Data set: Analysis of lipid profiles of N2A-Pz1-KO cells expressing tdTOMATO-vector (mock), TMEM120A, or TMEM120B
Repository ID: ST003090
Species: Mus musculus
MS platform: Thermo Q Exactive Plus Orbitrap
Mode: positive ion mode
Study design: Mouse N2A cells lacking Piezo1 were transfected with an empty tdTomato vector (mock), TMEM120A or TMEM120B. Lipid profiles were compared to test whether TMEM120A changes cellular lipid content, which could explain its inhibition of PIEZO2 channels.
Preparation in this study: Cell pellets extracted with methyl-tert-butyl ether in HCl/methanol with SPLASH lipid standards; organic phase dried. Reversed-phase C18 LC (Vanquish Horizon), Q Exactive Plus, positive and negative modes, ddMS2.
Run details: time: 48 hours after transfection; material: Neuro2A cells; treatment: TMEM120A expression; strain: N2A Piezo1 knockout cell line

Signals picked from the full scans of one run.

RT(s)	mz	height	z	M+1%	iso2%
1046	862.8207	8.2e6	1	65	19
1049	448.3263	9.8e5	-	-	-
1049	565.9103	9.8e5	-	-	-
1050	675.6766	2.6e7	1	50	13
1050	703.7078	1.1e6	-	-	-
1050	642.6173	1.0e6	1	51	10
1051	369.3512	1.2e8	1	30	4
1051	860.8890	9.9e5	1	67	19
1052	668.6331	1.3e7	1	51	-
1052	680.6318	2.6e6	1	50	-
1053	674.6705	1.7e6	-	-	-
1053	888.8363	1.3e6	-	-	-
1054	880.8313	5.4e6	1	63	19
1054	670.6395	1.5e6	1	17	-
1054	889.8397	9.3e5	-	-	-
1054	462.3418	8.2e5	-	-	-
1055	906.8469	6.5e6	1	66	22
1056	850.8208	8.1e5	1	56	-
1058	932.8625	3.5e6	1	67	23
1058	673.5883	1.3e6	-	-	-
1060	958.8781	8.5e5	-	-	-
1065	844.7796	8.8e5	-	-	-
1066	908.8988	1.0e6	1	64	23
1066	922.9147	9.0e5	1	73	23
1067	838.8212	1.3e7	1	60	18
1068	565.5547	1.7e6	-	-	-
1068	843.7762	1.6e6	-	-	-
1068	821.7947	8.2e5	1	62	21
1069	864.8367	1.4e7	-	-	-
1069	948.9302	8.6e5	1	63	-
1071	865.8398	8.9e6	1	32	6
1071	869.7915	1.8e6	1	65	-
1072	934.9144	8.6e5	1	70	25
1073	890.8521	5.8e6	1	63	23
1074	895.8073	7.7e5	1	63	-
1079	908.8628	2.4e6	1	64	21
1079	916.8678	9.4e5	1	62	-
1083	934.8785	3.1e6	1	66	23
1083	696.6642	9.2e5	1	49	7
1086	960.8940	1.9e6	1	70	25
1096	866.8527	7.1e6	1	63	20
1096	871.8077	1.3e6	1	60	20
1099	892.8681	7.3e6	1	65	22
1100	897.8230	1.2e6	1	64	23
1102	918.8835	3.0e6	1	65	26
1110	936.8944	1.8e6	1	66	-
1113	962.9100	2.4e6	1	69	26
1117	988.9256	1.3e6	1	70	29
1129	894.8841	3.2e6	1	66	21
1131	920.8996	3.7e6	1	66	24
1132	925.8547	8.1e5	1	64	23
1134	946.9151	1.6e6	1	67	28
1143	964.9259	1.1e6	1	69	24
1147	990.9415	1.3e6	1	71	26
1154	369.3512	1.1e6	1	30	4
1164	922.9155	1.6e6	-	-	-
1165	923.9188	1.0e6	1	35	-
1167	948.9309	1.8e6	1	73	25
1197	369.3512	8.5e5	1	31	-
